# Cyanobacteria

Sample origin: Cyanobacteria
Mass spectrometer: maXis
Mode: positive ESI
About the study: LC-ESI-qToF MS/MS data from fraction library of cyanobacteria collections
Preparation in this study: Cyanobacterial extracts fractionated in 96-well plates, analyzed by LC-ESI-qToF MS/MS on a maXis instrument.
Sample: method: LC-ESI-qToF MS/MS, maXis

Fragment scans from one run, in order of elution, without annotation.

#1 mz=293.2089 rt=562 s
peak 293.2090 / 100; peak 158.9657 / 18; peak 226.9480 / 7; peak 226.9834 / 6;
peak 233.9942 / 5; peak 140.1064 / 4; peak 160.1412 / 4; peak 128.9861 / 4;
peak 135.0536 / 3; peak 269.9343 / 3; peak 291.1632 / 3; peak 158.1177 / 3;
peak 142.1203 / 3; peak 227.0338 / 3; peak 246.8649 / 3; peak 291.1236 / 3;
peak 291.1923 / 3; peak 273.2173 / 3

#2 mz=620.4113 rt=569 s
peak 620.4105 / 100; peak 618.4374 / 30; peak 293.1999 / 15; peak 521.2492 / 13;
peak 349.9164 / 13; peak 528.9954 / 13; peak 589.3182 / 13; peak 614.2013 / 13;
peak 320.6976 / 13; peak 488.8851 / 12; peak 414.8739 / 11; peak 462.2305 / 11;
peak 230.0573 / 11; peak 226.9505 / 11; peak 548.7552 / 11; peak 261.1124 / 11;
peak 278.1497 / 11; peak 523.6042 / 11; peak 546.2457 / 10; peak 128.9524 / 10;
peak 464.2390 / 10; peak 259.1227 / 10; peak 407.2571 / 10; peak 618.4041 / 10;
peak 298.9197 / 10; peak 336.9150 / 10; peak 133.0885 / 9; peak 611.3051 / 9

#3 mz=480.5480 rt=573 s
peak 480.5505 / 100; peak 219.1049 / 11; peak 387.2927 / 11; peak 151.0792 / 10;
peak 243.9351 / 10; peak 257.2773 / 9; peak 270.3168 / 9; peak 386.2717 / 9;
peak 478.5321 / 9; peak 228.2706 / 8; peak 326.3482 / 8; peak 123.1176 / 8;
peak 242.2442 / 8; peak 256.2654 / 8; peak 411.8712 / 7; peak 455.0417 / 7;
peak 446.3019 / 7; peak 271.1844 / 7; peak 229.2337 / 7; peak 228.2349 / 5

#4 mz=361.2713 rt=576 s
peak 361.2713 / 100; peak 226.9518 / 25; peak 158.9651 / 19; peak 359.1393 / 11;
peak 293.2084 / 11; peak 224.2188 / 9; peak 148.9229 / 9; peak 279.1963 / 7;
peak 94.0588 / 7; peak 328.2679 / 6; peak 261.1769 / 6; peak 359.2903 / 5

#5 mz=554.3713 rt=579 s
peak 554.3729 / 100; peak 551.6241 / 14; peak 365.2043 / 11; peak 352.8883 / 11;
peak 224.1406 / 10; peak 392.7627 / 10; peak 486.8753 / 10; peak 552.8166 / 10;
peak 552.3722 / 9; peak 367.2175 / 9; peak 422.8669 / 9; peak 323.2174 / 9;
peak 235.0788 / 8; peak 551.9105 / 8; peak 552.8587 / 8; peak 295.1603 / 8;
peak 217.1593 / 8; peak 487.2529 / 8; peak 540.8814 / 8; peak 287.1341 / 8;
peak 520.8292 / 8; peak 551.3656 / 7; peak 551.4243 / 7; peak 418.8868 / 7;
peak 289.8989 / 7; peak 300.3346 / 7; peak 367.2545 / 7; peak 372.9087 / 5

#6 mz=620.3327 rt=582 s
peak 462.2381 / 100; peak 584.3555 / 88; peak 521.2512 / 56; peak 620.3322 / 43;
peak 585.3583 / 33; peak 522.2548 / 31; peak 464.2352 / 30; peak 560.3068 / 27;
peak 426.2650 / 26; peak 463.2436 / 23; peak 523.2529 / 18; peak 404.2730 / 17;
peak 486.2860 / 17; peak 442.2892 / 15; peak 455.2753 / 14; peak 524.3381 / 13;
peak 427.2662 / 13; peak 524.2523 / 12; peak 561.3235 / 11; peak 246.1490 / 11;
peak 148.0774 / 10; peak 562.3095 / 10; peak 378.1151 / 9; peak 487.2898 / 9;
peak 525.3324 / 9; peak 465.2385 / 8; peak 502.2713 / 8; peak 206.1145 / 8

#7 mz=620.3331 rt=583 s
peak 462.2391 / 100; peak 521.2513 / 65; peak 464.2410 / 51; peak 620.3340 / 50;
peak 522.2615 / 40; peak 463.2414 / 34; peak 584.3567 / 33; peak 585.3572 / 32;
peak 486.2807 / 29; peak 523.2578 / 26; peak 277.1731 / 25; peak 524.3386 / 24;
peak 560.2996 / 23; peak 286.1455 / 20; peak 561.3116 / 19; peak 279.1936 / 17;
peak 427.2658 / 15; peak 522.5985 / 14; peak 314.6991 / 14; peak 471.3239 / 13;
peak 520.8850 / 13; peak 290.9101 / 13; peak 426.2587 / 13; peak 130.0756 / 12;
peak 490.2499 / 12; peak 524.2582 / 12; peak 404.2858 / 12; peak 443.3339 / 12

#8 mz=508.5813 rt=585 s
peak 508.5821 / 100; peak 371.1619 / 7; peak 166.0874 / 6; peak 292.2316 / 6;
peak 133.0874 / 6; peak 254.1371 / 6; peak 488.0448 / 6; peak 256.3178 / 5;
peak 265.0659 / 5; peak 270.3106 / 5; peak 437.8848 / 5; peak 242.2818 / 5;
peak 193.1026 / 5; peak 207.1755 / 5; peak 442.2217 / 5; peak 442.8622 / 5;
peak 141.1637 / 5; peak 240.2635 / 5; peak 282.3166 / 5; peak 483.1907 / 5;
peak 506.4716 / 5; peak 306.8845 / 4; peak 499.3720 / 4; peak 221.1452 / 4;
peak 235.1372 / 4; peak 410.4677 / 4; peak 236.1268 / 4; peak 403.3751 / 4

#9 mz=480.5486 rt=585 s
peak 480.5500 / 100; peak 371.1722 / 10; peak 203.1001 / 10; peak 336.2358 / 9;
peak 184.8883 / 9; peak 367.3544 / 9; peak 352.9189 / 8; peak 242.2849 / 8;
peak 197.1272 / 8; peak 228.2348 / 8; peak 459.4206 / 8; peak 260.1967 / 8;
peak 446.7945 / 8; peak 447.2863 / 8; peak 465.0033 / 8; peak 256.2653 / 8;
peak 249.1028 / 7; peak 326.2552 / 7; peak 257.2666 / 7; peak 279.9711 / 7;
peak 446.0966 / 7; peak 278.8901 / 7; peak 446.2942 / 7; peak 473.7762 / 7;
peak 175.0787 / 6; peak 280.8974 / 6; peak 342.2353 / 6; peak 386.2700 / 6

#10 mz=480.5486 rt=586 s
peak 480.5510 / 100; peak 256.2625 / 10; peak 367.3202 / 6; peak 455.2547 / 6;
peak 270.3336 / 5; peak 349.2205 / 5; peak 177.1066 / 5; peak 242.2880 / 5;
peak 323.2217 / 4; peak 113.9110 / 4; peak 176.0807 / 4; peak 446.2874 / 4;
peak 166.0439 / 4; peak 244.1313 / 4; peak 386.2717 / 4; peak 452.2368 / 4;
peak 239.1175 / 4; peak 301.1703 / 4; peak 346.8670 / 4; peak 387.2744 / 4;
peak 195.1709 / 4; peak 323.7836 / 4; peak 226.9485 / 3; peak 347.2822 / 3;
peak 441.2725 / 3; peak 437.2259 / 3

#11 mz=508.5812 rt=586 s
peak 508.5788 / 100; peak 270.3139 / 10; peak 226.9525 / 9; peak 141.0219 / 8;
peak 235.1373 / 7; peak 499.8614 / 7; peak 506.3866 / 7; peak 151.1479 / 7;
peak 98.0584 / 6; peak 217.0923 / 6; peak 284.2994 / 6; peak 371.1691 / 6;
peak 188.1138 / 6; peak 384.1630 / 6; peak 460.7907 / 6; peak 499.3499 / 6;
peak 315.3181 / 6; peak 373.2084 / 6; peak 442.1549 / 6; peak 280.2775 / 6;
peak 464.8661 / 6; peak 506.5932 / 6; peak 201.1143 / 5; peak 460.1759 / 5;
peak 294.9422 / 5; peak 237.0022 / 5; peak 306.8950 / 5; peak 185.1156 / 5

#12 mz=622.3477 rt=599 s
peak 521.2496 / 100; peak 462.2371 / 81; peak 464.2372 / 41; peak 524.2545 / 38;
peak 522.2589 / 34; peak 523.2478 / 31; peak 622.3486 / 24; peak 463.2410 / 24;
peak 426.2610 / 21; peak 620.3339 / 19; peak 224.0445 / 19; peak 620.4116 / 18;
peak 486.2881 / 18; peak 340.3635 / 15; peak 342.1445 / 13; peak 465.2339 / 13;
peak 495.2354 / 12; peak 150.0926 / 12; peak 437.2263 / 12; peak 282.1188 / 11;
peak 487.2991 / 11; peak 490.2285 / 11; peak 441.2715 / 10; peak 332.2444 / 10;
peak 420.8765 / 10; peak 261.1953 / 10; peak 404.0859 / 10; peak 492.5865 / 10
